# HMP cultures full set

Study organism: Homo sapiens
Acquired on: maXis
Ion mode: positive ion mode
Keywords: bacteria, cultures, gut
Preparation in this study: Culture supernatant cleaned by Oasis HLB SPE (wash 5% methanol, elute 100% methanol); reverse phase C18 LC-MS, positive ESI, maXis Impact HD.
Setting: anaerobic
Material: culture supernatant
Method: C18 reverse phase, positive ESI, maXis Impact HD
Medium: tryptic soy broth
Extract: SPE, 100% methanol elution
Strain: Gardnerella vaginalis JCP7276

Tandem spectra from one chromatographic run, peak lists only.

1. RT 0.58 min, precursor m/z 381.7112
mz = [84.044,84.081,91.053,101.072,110.072,119.048,128.081,129.065,129.102,136.075,137.076,147.043,167.082,181.096,182.098,215.140,239.152,240.133,258.077,283.154,291.172,292.130,343.236,364.690,365.193,368.194,373.194,381.712]
intensity = [4,7,10,3,5,9,6,6,27,100,6,7,5,15,3,18,12,11,3,5,3,6,6,4,3,4,8,9]

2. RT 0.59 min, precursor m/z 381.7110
mz = [84.045,91.053,110.072,119.048,120.082,129.066,129.102,136.075,137.078,147.045,156.076,181.094,201.121,208.106,215.142,239.150,240.134,257.171,275.096,292.129,300.180,323.167,343.227,364.675,367.224,368.199,373.205,381.717]
intensity = [7,11,10,10,3,3,25,100,8,12,3,13,3,3,11,10,13,7,2,9,6,3,3,3,3,3,6,9]

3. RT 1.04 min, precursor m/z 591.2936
mz = [102.055,110.070,129.104,138.061,157.095,165.120,170.081,178.132,223.152,235.094,241.109,243.125,249.160,251.150,252.162,273.076,332.145,362.193,412.221,431.218,474.255,506.277,507.596,525.201,526.767,527.775,582.286,591.293]
intensity = [9,34,13,9,14,6,6,7,48,7,10,7,7,21,7,6,59,7,10,7,11,6,7,7,7,7,9,100]

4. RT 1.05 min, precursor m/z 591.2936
mz = [75.059,110.070,111.069,129.100,139.083,147.068,149.064,157.094,178.137,195.114,223.155,226.115,233.137,240.105,251.151,306.117,332.145,340.191,379.202,395.071,425.237,439.797,474.235,488.216,518.260,536.268,559.314,591.293]
intensity = [5,19,6,26,10,5,6,11,12,5,26,6,9,6,5,5,38,6,8,5,6,6,6,8,8,6,5,100]

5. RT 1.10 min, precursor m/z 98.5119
mz = [77.998,83.048,86.028,87.005,96.010,97.009]
intensity = [23,6,9,100,18,6]

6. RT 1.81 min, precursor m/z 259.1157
mz = [82.063,84.081,109.081,116.071,121.039,125.103,129.102,130.078,130.937,139.995,147.115,149.011,153.125,155.090,157.022,171.106,175.026,175.988,185.125,195.149,198.925,201.020,214.135,224.048,237.021,239.066,257.204,259.116]
intensity = [8,7,7,8,6,9,9,6,9,6,11,6,7,5,5,5,6,6,5,5,5,7,5,6,9,7,8,100]

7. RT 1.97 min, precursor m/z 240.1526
mz = [86.097,110.072,120.079,125.111,139.052,141.955,156.076,158.106,166.051,172.939,181.034,183.093,197.092,199.175,203.104,206.109,221.111,224.155,226.939,233.937,234.134]
intensity = [100,30,16,11,5,13,8,15,16,7,10,7,7,6,8,13,10,6,12,9,13]

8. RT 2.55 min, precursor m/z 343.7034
mz = [86.096,112.087,113.071,120.080,127.087,140.081,142.097,154.097,155.081,156.095,157.108,169.108,183.149,186.135,197.103,214.130,215.133,216.132,217.133,229.155,230.158,278.156,310.201,311.184]
intensity = [2,12,2,7,9,2,31,3,6,19,5,15,5,12,7,31,3,4,5,100,11,2,2,9]

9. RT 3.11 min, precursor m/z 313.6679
mz = [86.095,116.070,117.072,118.068,132.053,133.042,137.069,160.049,161.056,164.105,178.060,179.063,183.155,186.100,188.045,200.162,205.072,206.056,207.060,209.122,211.142,217.070,242.203,273.134,274.135,294.103,301.127,302.124]
intensity = [13,73,8,3,5,5,5,27,6,3,48,7,5,6,17,7,5,26,5,3,3,3,3,100,10,4,50,5]

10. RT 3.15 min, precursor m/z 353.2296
mz = [93.068,117.068,130.061,148.104,155.106,172.027,174.131,183.054,185.104,199.033,203.115,207.918,208.130,211.245,223.117,243.011,244.171,270.121,272.131,275.140,275.175,294.133,309.124,316.145,339.079,343.144,351.210,353.231]
intensity = [5,4,5,3,4,5,4,5,5,4,4,3,3,4,3,4,3,4,6,3,4,3,4,4,4,4,11,100]

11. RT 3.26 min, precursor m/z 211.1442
mz = [84.965,87.099,97.013,109.061,114.091,122.949,123.051,129.100,134.089,136.084,151.111,152.077,154.079,165.140,175.197,184.162,188.084,211.148]
intensity = [11,7,7,8,6,11,9,5,11,8,6,9,7,6,14,11,10,100]

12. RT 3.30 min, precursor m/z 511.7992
mz = [82.067,133.058,142.086,167.087,213.084,214.089,230.113,231.118,232.112,254.211,255.215,337.228,365.216,401.278,402.287,429.274,430.281,470.827]
intensity = [3,3,24,3,4,3,100,16,2,56,10,5,7,9,4,15,5,2]

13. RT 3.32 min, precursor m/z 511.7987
mz = [86.099,142.085,143.121,158.013,177.939,184.971,199.039,211.144,213.086,230.113,231.121,245.114,254.211,255.213,322.954,324.176,326.173,337.221,340.705,343.187,365.223,401.278,402.286,429.269,430.282,501.718,509.234,509.292]
intensity = [7,26,4,4,4,4,4,6,12,100,12,5,98,23,4,4,5,16,6,6,28,15,5,10,5,4,6,4]

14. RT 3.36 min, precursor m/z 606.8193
mz = [85.049,127.082,136.074,139.998,154.127,155.080,183.146,184.132,200.116,217.136,223.145,225.052,230.110,237.161,245.130,265.156,267.148,276.812,337.226,344.185,353.700,365.219,421.286,472.246,518.656,584.325,594.305,595.348]
intensity = [15,14,100,14,27,15,22,18,17,14,20,14,69,19,19,19,15,14,23,36,20,37,15,28,16,15,17,19]

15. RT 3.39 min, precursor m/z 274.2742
mz = [91.085,97.067,106.087,112.965,121.098,131.007,136.005,137.059,147.081,171.080,184.076,190.048,190.939,193.955,197.129,206.000,211.043,227.157,231.102,232.123,257.966,274.274]
intensity = [5,6,4,4,4,3,4,3,3,2,3,2,2,2,5,3,4,3,2,4,3,100]

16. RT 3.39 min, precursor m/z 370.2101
mz = [97.065,160.045,162.070,178.058,178.081,183.147,188.045,191.015,193.123,206.056,208.065,224.143,229.150,232.898,238.097,249.222,270.063,273.132,274.136,287.128,301.025,301.141,320.989,323.082,330.070,333.212,348.663,355.007]
intensity = [13,11,12,71,13,27,16,13,11,54,12,11,100,15,12,11,12,96,26,11,11,32,19,12,17,11,13,16]

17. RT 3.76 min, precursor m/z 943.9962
mz = [100.945,205.075,210.888,219.177,238.941,244.133,317.390,330.095,345.183,368.173,383.428,399.013,417.864,424.040,439.455,453.901,472.817,480.574,533.188,602.900,651.900,659.805,766.924,791.003,903.900,924.098,940.928,943.990]
intensity = [8,8,8,8,7,8,10,8,12,8,11,8,9,7,11,10,9,8,10,8,8,10,7,8,10,8,9,100]

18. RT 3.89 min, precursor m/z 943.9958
mz = [85.031,151.084,173.084,265.059,315.832,315.893,339.942,343.164,344.892,389.979,443.840,462.844,505.243,536.017,562.780,576.745,616.296,654.857,656.254,708.142,708.778,719.560,775.123,850.828,889.971,940.408,941.220,943.992]
intensity = [7,10,7,8,6,9,6,6,8,7,8,6,7,8,7,6,7,8,6,7,7,9,8,7,6,10,8,100]

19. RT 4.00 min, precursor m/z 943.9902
mz = [167.946,211.042,226.123,241.896,265.899,274.966,295.147,373.002,377.381,393.696,394.360,402.943,403.909,444.953,454.995,481.268,518.881,542.765,578.713,611.796,616.832,669.017,718.899,729.078,836.004,836.828,940.214,943.990]
intensity = [11,11,22,9,10,12,9,12,12,10,9,10,10,11,12,10,10,13,9,13,13,13,14,18,11,11,13,100]

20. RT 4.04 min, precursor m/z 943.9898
mz = [115.041,125.058,136.081,137.036,153.067,237.100,269.097,345.159,356.756,391.298,409.028,412.825,424.828,428.165,483.226,485.862,512.980,521.777,572.831,607.159,691.272,737.437,788.428,814.976,881.047,886.719,897.394,943.994]
intensity = [6,5,6,8,8,5,5,5,5,5,6,6,8,6,6,6,5,6,5,6,6,5,5,5,7,5,5,100]

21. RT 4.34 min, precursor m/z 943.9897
mz = [123.080,145.025,209.076,219.071,260.949,307.045,320.923,338.175,353.238,395.034,396.968,439.169,527.275,544.081,545.749,578.966,598.043,599.442,606.739,614.801,716.571,726.911,730.479,744.952,750.086,808.542,884.920,943.990]
intensity = [6,8,6,9,7,5,9,6,7,9,5,5,7,6,6,5,5,5,6,5,8,7,11,10,9,5,8,100]

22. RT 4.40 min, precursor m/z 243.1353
mz = [84.958,101.950,110.059,112.916,118.064,176.977,182.999,183.109,195.019,203.095,210.929,211.117,212.930,243.136]
intensity = [6,9,10,6,7,6,7,8,8,10,5,9,8,100]

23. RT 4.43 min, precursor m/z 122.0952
mz = [98.006,103.051,104.005,105.049,105.071,106.073,122.094]
intensity = [6,5,11,3,100,5,31]

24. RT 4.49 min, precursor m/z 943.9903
mz = [112.998,134.005,159.008,168.043,174.086,176.875,215.137,251.967,295.258,305.122,332.781,346.056,395.014,428.774,429.098,431.255,434.368,447.800,481.741,512.002,535.770,536.236,629.947,662.623,681.873,726.570,850.308,943.991]
intensity = [9,8,8,11,8,9,13,12,8,11,8,14,9,13,9,11,15,8,9,8,11,11,10,8,10,8,8,100]

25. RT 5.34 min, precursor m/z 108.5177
mz = [74.996,82.999,87.003,96.006,97.011,97.028]
intensity = [12,15,100,15,12,9]

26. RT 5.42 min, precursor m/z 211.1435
mz = [84.959,86.097,113.060,119.088,121.013,125.986,138.126,146.031,149.092,151.115,152.946,154.071,155.155,155.977,182.103,188.021,205.037,209.137,211.141]
intensity = [8,14,8,6,10,8,11,6,9,7,5,5,9,4,7,7,7,8,100]

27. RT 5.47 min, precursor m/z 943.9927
mz = [274.040,299.155,320.855,335.915,378.882,383.811,407.216,424.363,425.257,445.974,467.070,474.872,528.535,532.031,545.834,548.949,557.940,572.999,600.844,607.950,609.394,612.449,614.805,770.584,818.411,837.635,845.995,943.985]
intensity = [12,14,14,11,10,13,9,15,12,10,10,12,19,12,12,10,13,12,9,10,14,11,12,9,11,13,9,100]

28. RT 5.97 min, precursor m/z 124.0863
mz = [83.058,98.991,105.069,106.073,107.058,113.948,116.970,124.084]
intensity = [6,8,10,17,4,8,9,100]

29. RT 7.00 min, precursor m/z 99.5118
mz = [83.086,88.002,97.011,98.005]
intensity = [12,100,91,23]

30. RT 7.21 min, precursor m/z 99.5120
mz = [78.997,79.997,88.003,89.003,91.874,93.997,97.010,98.007]
intensity = [12,10,23,21,12,8,100,29]

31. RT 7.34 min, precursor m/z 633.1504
mz = [109.103,126.038,200.125,209.031,212.044,223.066,225.042,226.047,239.084,270.982,295.145,302.066,334.975,342.778,343.215,357.068,371.092,371.111,374.098,382.952,397.232,401.990,431.099,447.705,502.031,546.964,569.700,633.150]
intensity = [2,2,2,1,2,4,2,2,2,2,1,2,1,2,1,2,2,2,3,2,2,1,2,2,2,2,1,100]

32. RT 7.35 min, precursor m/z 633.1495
mz = [154.930,173.980,192.999,207.038,223.069,224.062,231.003,265.024,281.816,299.062,300.129,300.183,301.146,302.797,303.703,328.918,350.001,355.069,357.075,369.788,371.107,432.757,446.364,539.719,560.642,574.748,595.007,633.151]
intensity = [2,3,2,3,3,3,3,3,2,4,2,2,3,3,3,3,3,3,5,4,2,3,2,3,2,2,2,100]

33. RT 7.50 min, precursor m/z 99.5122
mz = [78.998,86.999,88.005,97.007,98.004]
intensity = [22,13,31,100,8]

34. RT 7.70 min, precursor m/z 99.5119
mz = [79.997,88.003,89.000,97.010,97.134,98.009]
intensity = [12,47,23,100,12,23]

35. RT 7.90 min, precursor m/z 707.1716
mz = [80.946,184.021,190.999,191.123,204.067,209.083,214.972,225.049,226.047,285.003,295.162,297.086,299.061,299.089,301.058,358.062,377.078,400.964,443.691,447.121,563.503,564.510,565.493,606.777,623.973,641.719,689.686,707.168]
intensity = [4,3,3,3,3,4,3,7,3,2,4,3,2,3,4,3,2,4,3,3,5,3,2,3,3,3,4,100]

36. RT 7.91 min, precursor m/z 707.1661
mz = [80.947,87.974,109.102,158.967,169.040,252.138,267.011,291.118,291.935,296.895,298.072,300.062,344.990,355.067,371.096,380.336,401.980,402.959,415.032,417.796,429.213,515.767,559.516,563.517,564.509,640.412,685.423,707.163]
intensity = [6,7,6,7,8,7,7,7,7,8,8,7,7,6,20,9,10,6,9,6,7,6,10,12,11,7,10,100]

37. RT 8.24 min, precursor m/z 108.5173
mz = [83.059,84.044,89.502,95.508]
intensity = [75,100,85,58]

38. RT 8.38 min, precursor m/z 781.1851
mz = [151.040,162.908,226.045,284.813,285.015,286.008,299.059,300.055,304.027,322.945,339.143,342.776,357.099,371.100,385.960,401.983,430.087,480.718,489.046,501.159,506.691,523.501,546.632,736.035,778.788,779.494,779.539,781.191]
intensity = [5,5,7,6,11,5,9,4,4,4,5,8,6,21,6,7,5,4,4,4,4,6,6,4,5,5,11,100]

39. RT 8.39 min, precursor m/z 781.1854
mz = [140.068,205.923,226.060,266.999,275.839,285.006,289.102,295.897,301.069,335.220,355.064,371.110,371.221,372.105,373.102,417.034,419.994,429.100,430.093,445.858,447.153,506.879,574.575,618.872,714.455,779.207,779.488,781.192]
intensity = [3,5,5,4,4,5,4,6,5,3,4,6,4,5,6,7,4,4,3,4,3,3,4,3,4,5,5,100]

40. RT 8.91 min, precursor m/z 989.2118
mz = [147.068,149.045,223.062,225.046,226.049,227.043,252.889,281.052,285.013,299.067,300.060,355.072,356.070,357.069,359.023,359.052,371.102,372.101,373.100,374.101,431.085,432.085,446.126,447.118,448.123,521.140,987.212,989.214]
intensity = [5,6,9,7,5,5,4,6,11,13,7,7,10,18,7,4,19,20,27,11,7,4,5,5,6,4,100,92]

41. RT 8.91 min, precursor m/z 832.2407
mz = [87.054,91.057,149.045,167.054,207.035,221.083,225.042,227.019,239.096,266.999,281.051,283.037,285.008,295.106,299.061,344.977,355.069,356.073,357.067,359.031,373.078,402.961,415.033,418.991,429.092,430.099,503.108,577.119]
intensity = [11,9,14,20,10,17,27,11,32,12,20,13,12,14,55,15,100,27,15,14,9,12,14,11,22,10,23,13]

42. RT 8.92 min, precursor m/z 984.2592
mz = [149.045,207.034,223.064,225.043,226.044,265.023,266.997,281.053,283.040,285.010,297.083,299.063,300.063,301.059,355.071,356.072,357.066,359.030,360.029,361.023,371.099,372.102,373.097,429.089,430.091,445.122,446.124,447.114]
intensity = [15,20,25,33,13,9,20,18,14,32,12,74,18,13,56,16,13,22,14,16,100,33,25,23,10,46,19,14]

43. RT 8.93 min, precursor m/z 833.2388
mz = [147.065,149.041,167.055,168.053,207.036,221.081,225.046,239.097,240.094,266.999,268.981,281.052,285.012,295.100,299.059,300.058,326.961,355.069,356.068,357.069,359.032,369.125,402.964,429.089,503.102,504.095,577.114,833.235]
intensity = [26,20,20,15,11,31,32,47,12,37,10,17,36,18,55,23,10,100,33,42,29,11,11,15,15,11,11,10]

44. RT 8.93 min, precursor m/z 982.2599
mz = [167.054,223.062,224.066,225.044,266.999,268.984,281.052,282.049,283.029,285.010,286.005,297.081,299.063,300.061,301.059,341.025,355.071,356.070,357.067,359.027,360.029,371.102,372.101,373.101,429.088,430.091,445.118,446.117]
intensity = [12,32,8,47,27,8,29,9,8,39,12,17,46,21,14,10,73,30,23,25,10,100,49,32,18,10,40,12]

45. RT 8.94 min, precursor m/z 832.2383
mz = [149.044,167.056,221.082,222.088,225.040,239.095,240.094,241.095,266.995,281.052,285.012,286.012,295.104,299.063,300.062,301.058,344.975,355.070,356.069,357.067,359.024,373.079,415.031,429.094,503.107,504.112,577.130,832.244]
intensity = [20,22,12,6,12,50,13,8,9,14,11,6,12,51,19,8,8,100,28,15,15,8,8,18,18,8,10,17]

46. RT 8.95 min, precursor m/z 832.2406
mz = [147.064,149.044,167.054,221.084,225.042,239.094,240.093,241.095,266.997,281.053,285.009,295.104,299.061,300.065,301.061,344.976,355.071,356.071,357.069,359.030,373.080,429.089,430.091,503.105,504.110,577.126,578.127,832.237]
intensity = [12,17,6,18,18,38,8,6,8,12,11,10,44,7,7,6,100,26,15,19,9,29,7,23,8,12,7,15]

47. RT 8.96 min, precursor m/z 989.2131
mz = [167.058,190.908,209.035,223.069,225.046,281.052,283.035,285.015,286.004,287.008,297.076,299.057,300.063,355.071,356.073,357.063,359.026,371.103,372.100,373.107,374.106,431.091,445.110,446.130,447.128,449.117,987.218,989.223]
intensity = [7,5,5,4,5,5,9,4,6,9,5,10,5,15,8,12,5,8,12,10,5,7,5,5,5,5,100,69]

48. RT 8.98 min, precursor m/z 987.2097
mz = [223.063,224.066,225.043,226.046,227.050,266.999,268.977,285.009,287.013,297.084,299.063,300.061,301.059,342.016,355.070,356.072,357.067,359.031,361.025,371.102,372.104,373.094,429.086,445.125,446.112,447.124,985.328,987.222]
intensity = [14,15,66,22,21,21,15,47,17,23,65,20,16,17,78,39,31,21,15,63,39,23,33,46,16,15,15,100]

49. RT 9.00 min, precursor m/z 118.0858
mz = [94.945,118.086]
intensity = [13,100]

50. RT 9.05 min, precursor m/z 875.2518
mz = [91.059,147.066,149.045,167.055,207.033,221.082,225.042,239.096,240.090,267.001,281.054,283.030,285.011,286.010,299.061,300.063,344.978,355.070,356.069,357.070,359.029,360.026,373.080,415.031,429.084,503.110,504.119,505.111]
intensity = [5,6,15,16,7,12,21,39,6,10,12,8,17,9,40,19,7,100,23,13,15,6,8,9,13,13,6,7]

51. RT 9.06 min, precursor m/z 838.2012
mz = [147.066,149.044,167.056,225.044,226.041,227.038,239.094,240.097,241.092,266.997,281.051,285.011,299.060,300.061,301.059,355.072,356.070,357.066,358.070,359.030,430.089,431.084,505.109,579.128,580.126,834.234,835.242,838.195]
intensity = [28,37,26,28,20,21,71,37,24,26,20,37,78,43,57,82,72,100,25,20,21,23,32,20,20,26,32,53]
